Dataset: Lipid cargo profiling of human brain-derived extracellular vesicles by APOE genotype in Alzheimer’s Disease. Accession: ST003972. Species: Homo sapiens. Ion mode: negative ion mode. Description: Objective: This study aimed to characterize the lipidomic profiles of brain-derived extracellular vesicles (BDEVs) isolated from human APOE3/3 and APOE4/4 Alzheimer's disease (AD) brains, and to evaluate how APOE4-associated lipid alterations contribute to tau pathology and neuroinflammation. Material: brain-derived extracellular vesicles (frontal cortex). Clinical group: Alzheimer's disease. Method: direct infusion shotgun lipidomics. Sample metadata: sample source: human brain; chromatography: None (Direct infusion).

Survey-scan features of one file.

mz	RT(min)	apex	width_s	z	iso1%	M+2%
638.369	3.71	5.4e4	7	-	-	-
808.934	3.71	5.0e4	7	-	-	-
870.626	3.71	4.7e4	8	-	-	-
614.348	3.71	4.6e4	7	-	-	-
851.531	3.71	4.4e4	7	-	-	-
896.495	3.71	4.3e4	6	-	-	-
940.953	3.71	3.5e4	7	-	-	-
936.845	3.72	5.5e4	5	-	-	-
915.646	3.72	5.2e4	8	-	-	-
773.555	3.72	4.9e4	3	-	-	-
840.540	3.72	4.8e4	10	-	-	-
676.385	3.72	4.7e4	6	-	-	-
677.493	3.72	4.6e4	14	-	-	-
637.357	3.72	4.4e4	4	-	-	-
572.962	3.72	4.3e4	7	-	-	-
698.473	3.72	3.8e4	6	-	-	-
691.948	3.76	3.8e4	5	-	-	-
604.517	3.77	6.1e4	14	-	-	-
806.936	3.77	2.8e4	7	-	-	-
704.380	3.77	2.4e4	4	-	-	-
820.935	3.78	5.0e4	4	-	-	-
682.510	3.78	4.0e4	3	-	-	-
678.364	3.78	4.0e4	4	-	-	-
610.453	3.79	6.0e4	15	-	-	-
940.832	3.79	4.9e4	4	-	-	-
630.209	3.79	4.2e4	9	-	-	-
896.568	3.79	3.6e4	5	-	-	-
977.936	3.79	3.4e4	5	-	-	-
859.936	3.81	4.4e4	4	-	-	-
746.509	3.82	6.2e4	15	-	-	-
603.477	3.82	6.0e4	2	-	-	-
849.664	3.82	5.9e4	9	-	-	-
804.957	3.82	5.9e4	7	-	-	-
986.938	3.82	5.4e4	5	-	-	-
792.957	3.82	5.4e4	9	-	-	-
851.566	3.82	5.4e4	14	-	-	-
664.385	3.82	4.9e4	6	-	-	-
622.338	3.82	4.6e4	4	-	-	-
669.299	3.82	4.6e4	3	-	-	-
675.272	3.82	4.1e4	7	-	-	-
